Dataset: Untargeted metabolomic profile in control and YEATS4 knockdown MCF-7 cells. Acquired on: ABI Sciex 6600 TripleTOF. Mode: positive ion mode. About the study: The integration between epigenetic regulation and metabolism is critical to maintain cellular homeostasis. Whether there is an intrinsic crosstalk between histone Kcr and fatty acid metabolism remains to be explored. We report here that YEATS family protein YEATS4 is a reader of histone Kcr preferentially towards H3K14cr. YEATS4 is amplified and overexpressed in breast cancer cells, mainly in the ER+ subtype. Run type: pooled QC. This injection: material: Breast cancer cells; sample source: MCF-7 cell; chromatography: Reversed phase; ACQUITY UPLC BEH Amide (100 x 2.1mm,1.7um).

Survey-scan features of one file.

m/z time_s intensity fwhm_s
1106.579 304 1.9e3 8
662.696 304 1.9e3 5
711.689 304 1.9e3 6
837.694 304 1.9e3 4
757.701 304 1.9e3 4
658.726 304 1.9e3 7
692.705 304 1.9e3 6
661.706 304 1.9e3 4
905.667 304 1.8e3 3
490.902 304 1.8e3 8
1166.615 304 1.8e3 5
1010.580 304 1.7e3 8
760.671 304 1.7e3 6
840.668 304 1.7e3 5
634.769 304 1.7e3 8
889.661 304 1.6e3 5
761.664 304 1.6e3 6
742.689 304 1.6e3 5
589.766 304 1.6e3 4
736.741 304 1.6e3 3
681.897 304 1.6e3 3
731.259 304 6.1e3 3
96.930 304 5.2e3 10
772.698 304 4.4e3 8
566.730 304 3.3e3 8
388.874 304 2.9e3 5
218.950 304 2.3e3 6
790.686 304 2.0e3 5
642.720 304 1.9e3 6
811.647 304 1.6e3 5
792.674 304 1.6e3 5
841.659 304 1.6e3 5
655.342 305 9.6e3 3
617.386 305 8.8e3 4
550.698 305 2.7e3 10
468.749 305 2.6e3 9
648.680 305 2.3e3 9
750.632 305 2.0e3 8
552.695 305 1.9e3 9
746.659 305 1.9e3 5
414.760 306 1.0e4 11
376.803 306 9.3e3 11
276.842 306 8.7e3 11
514.722 306 6.9e3 11
370.768 306 5.6e3 11
84.913 306 5.2e3 7
676.696 306 5.0e3 6
452.717 306 4.3e3 5
416.758 306 4.1e3 11
516.719 306 3.8e3 11
378.800 306 3.5e3 11
278.840 306 3.2e3 11
478.761 306 3.0e3 11
714.656 306 2.5e3 5
616.681 306 2.3e3 5
318.796 306 2.2e3 10
454.715 306 2.1e3 11
86.910 306 2.0e3 7
615.684 306 2.0e3 3
816.606 306 1.9e3 10
596.705 306 1.7e3 3
595.706 306 1.7e3 8
317.127 306 1.6e3 20
576.726 307 1.0e4 11
476.764 307 5.8e3 11
778.645 307 2.9e3 3
638.730 307 1.9e3 2
646.683 307 1.8e3 3
645.684 307 1.8e3 3
298.824 307 1.7e3 9
696.660 307 1.6e3 4
252.928 307 1.9e3 9
218.147 308 9.4e3 4
236.896 308 1.7e3 9
192.108 308 1.7e3 4
188.080 309 4.8e3 10
309.150 309 3.7e3 17
732.247 309 1.9e3 3
204.131 309 7.5e3 16
168.082 309 7.2e3 5
713.266 309 5.4e3 4
228.107 309 3.1e3 3
95.063 309 3.1e3 6
798.325 309 2.9e3 3
166.091 310 2.7e3 6
554.291 310 2.5e3 3
555.094 310 2.4e3 4
76.078 310 1.9e3 6
217.126 311 1.1e4 5
248.159 311 4.4e3 4
258.119 311 4.1e3 3
296.075 311 3.6e3 3
577.684 311 2.7e3 3
267.119 311 1.9e3 4
1116.406 311 1.8e3 3
607.215 313 1.9e3 6
144.106 313 8.9e3 3
102.094 313 5.7e3 19
449.236 313 3.2e3 3
841.303 313 2.8e3 4
